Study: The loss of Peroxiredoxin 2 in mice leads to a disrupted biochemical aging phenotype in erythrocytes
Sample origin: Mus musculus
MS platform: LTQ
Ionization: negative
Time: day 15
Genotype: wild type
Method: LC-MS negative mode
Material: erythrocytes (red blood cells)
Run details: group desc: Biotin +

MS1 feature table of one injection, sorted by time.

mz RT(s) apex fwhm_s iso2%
155.2 337 1.1e4 3 -
736.3 337 1.1e4 3 -
178.1 337 1.0e4 3 -
191.3 337 7.4e3 2 -
125.1 337 6.6e3 6 -
537.4 337 6.1e3 5 -
287.4 337 5.5e3 7 -
472.1 337 4.0e3 5 -
722.3 338 1.3e4 3 -
520.6 338 1.2e4 3 -
148.2 338 1.2e4 3 -
411.4 338 9.7e3 3 -
438.5 338 9.5e3 2 -
393.5 338 8.7e3 2 -
817.2 338 8.6e3 3 -
714.4 338 8.0e3 3 -
572.3 338 7.9e3 6 -
503.6 338 7.3e3 3 -
632.2 338 6.2e3 4 -
202.2 338 4.4e3 3 -
728.6 338 4.4e3 3 -
450.5 338 4.0e3 8 -
153.1 338 1.1e4 3 -
305.4 338 1.1e4 2 -
903.6 338 1.0e4 4 -
200.2 338 1.0e4 2 -
845.3 338 9.2e3 3 -
141.2 338 8.5e3 4 -
357.2 338 7.7e3 8 -
348.2 338 7.0e3 2 -
812.5 338 5.0e3 4 -
415.4 339 1.3e4 4 -
314.6 339 1.2e4 3 -
594.7 339 1.1e4 3 -
195.0 339 9.5e3 1 -
410.4 339 9.3e3 4 -
571.4 339 5.8e3 4 -
934.7 339 3.1e3 2 -
821.3 339 9.7e3 7 -
652.2 339 8.1e3 7 -
723.3 339 5.5e3 4 -
866.2 339 4.9e3 2 -
226.2 339 4.9e3 11 -
217.2 339 4.5e3 7 -
669.0 339 4.5e3 2 -
367.2 339 1.3e4 3 -
353.4 339 1.2e4 5 -
844.3 339 1.1e4 4 -
664.8 339 9.2e3 4 -
877.7 339 8.7e3 5 -
465.3 339 7.5e3 8 -
505.3 339 7.2e3 5 -
197.3 339 6.3e3 9 -
244.3 339 6.2e3 7 -
429.5 339 6.1e3 5 -
288.3 339 5.8e3 3 -
751.2 339 5.5e3 4 -
680.7 339 5.4e3 2 -
538.7 339 5.0e3 3 -
614.5 339 4.7e3 8 -
695.1 339 4.5e3 2 -
138.2 340 1.2e4 2 -
857.2 340 1.2e4 3 -
870.1 340 8.4e3 8 -
630.1 340 8.2e3 2 -
249.3 340 8.1e3 8 -
666.4 340 7.4e3 5 -
654.6 340 7.2e3 3 -
521.4 340 6.8e3 2 -
193.2 340 6.6e3 2 -
615.3 340 6.4e3 3 -
685.0 340 6.1e3 3 -
709.5 340 5.6e3 2 -
865.6 340 4.4e3 6 -
385.1 340 4.4e3 4 -
407.4 340 1.1e4 9 -
870.2 340 1.0e4 3 -
373.3 340 1.0e4 2 -
342.8 340 8.9e3 3 -
392.1 340 8.9e3 7 -
616.5 340 7.4e3 4 -
890.0 340 7.3e3 8 -
239.1 340 7.2e3 3 -
497.2 340 6.9e3 3 -
502.4 340 5.6e3 4 -
391.2 340 4.6e3 3 -
126.2 340 4.1e3 20 -
118.1 340 3.8e3 3 -
799.6 340 3.6e3 5 -
688.8 340 3.4e3 5 -
905.5 340 3.1e3 3 -
222.2 341 1.1e4 5 -
419.5 341 9.2e3 8 -
507.5 341 8.9e3 4 -
372.7 341 8.0e3 8 -
750.4 341 5.9e3 4 -
460.6 341 5.9e3 2 -
370.4 341 4.7e3 5 -
597.9 341 4.3e3 4 -
358.6 341 3.7e3 3 -
711.3 341 3.6e3 6 -
579.8 341 3.4e3 2 -
679.2 341 7.8e3 4 -
720.6 341 5.9e3 5 -
263.3 341 4.9e3 7 -
817.8 341 4.8e3 4 -
456.3 341 4.1e3 5 -
203.1 341 4.0e3 4 -
194.2 341 4.0e3 7 -
697.0 341 3.5e3 5 -
752.6 341 3.1e3 3 -
273.4 341 2.6e3 6 -
608.4 341 1.6e3 3 -
452.4 341 1.2e4 2 -
310.6 341 1.0e4 2 -
527.4 341 9.8e3 3 -
471.6 341 7.1e3 1 -
192.2 341 4.5e3 8 -
421.3 341 4.3e3 5 -
440.6 341 4.1e3 8 -
432.5 341 4.1e3 3 -
377.4 341 3.0e3 6 -
896.3 341 2.9e3 3 -
545.6 341 2.7e3 4 -
506.3 342 1.2e4 7 -
595.7 342 7.8e3 4 -
681.4 342 5.3e3 4 -
816.1 342 5.1e3 3 -
562.7 342 4.9e3 13 -
609.6 342 4.1e3 3 -
618.6 342 4.0e3 3 -
549.5 342 2.9e3 2 -
871.2 342 1.3e4 9 -
515.6 342 1.2e4 3 -
647.8 342 9.5e3 4 -
677.3 342 9.3e3 3 -
839.4 342 6.1e3 3 -
457.0 342 5.1e3 3 -
667.5 342 4.2e3 6 -
902.6 342 3.8e3 4 -
386.5 342 3.6e3 4 -
886.5 343 1.3e4 5 -
804.4 343 8.8e3 2 -
829.8 343 7.6e3 2 -
142.2 343 4.0e3 22 -
798.5 343 2.5e3 2 -
399.2 343 7.0e3 6 -
880.5 343 5.7e3 3 -
676.7 343 4.5e3 2 -
457.5 343 4.4e3 3 -
710.3 343 3.9e3 8 -
493.4 343 3.8e3 11 -
387.3 343 3.6e3 5 -
534.5 343 3.1e3 2 -
376.4 343 2.6e3 5 -
417.3 343 1.3e4 10 -
692.6 343 1.1e4 3 -
678.2 343 1.0e4 7 -
845.5 343 9.2e3 5 -
418.3 343 9.0e3 4 -
506.9 343 7.7e3 8 -
722.4 343 7.1e3 7 -
464.6 343 7.1e3 6 -
424.3 343 6.3e3 8 -
652.7 343 6.2e3 13 -
373.6 343 6.2e3 4 -
794.5 343 5.9e3 6 -
455.4 343 5.0e3 6 -
582.5 343 4.4e3 2 -
461.4 343 4.3e3 8 -
571.1 343 3.6e3 3 -
385.3 343 3.0e3 2 -
814.6 343 2.7e3 6 -
762.5 344 1.2e4 3 -
694.5 344 5.3e3 11 -
721.9 344 5.3e3 5 -
398.3 344 4.6e3 3 -
287.4 344 4.5e3 3 -
240.3 344 2.5e3 4 -
208.2 344 1.9e3 4 -
561.6 344 8.4e3 16 -
326.4 344 6.8e3 5 -
369.3 344 6.5e3 5 -
276.4 344 5.4e3 3 -
555.8 344 5.0e3 8 -
462.6 344 4.4e3 10 -
538.7 344 4.1e3 5 -
848.5 344 4.0e3 9 -
615.6 344 3.0e3 4 -
423.4 345 1.3e4 15 -
618.0 345 1.2e4 2 -
314.5 345 9.2e3 4 -
749.4 345 5.0e3 12 -
485.1 345 4.9e3 3 -
826.2 345 2.8e3 4 -
563.6 345 2.8e3 3 -
857.5 345 1.3e4 3 -
511.7 345 1.0e4 1 -
709.3 345 7.5e3 5 -
741.5 345 7.2e3 5 -
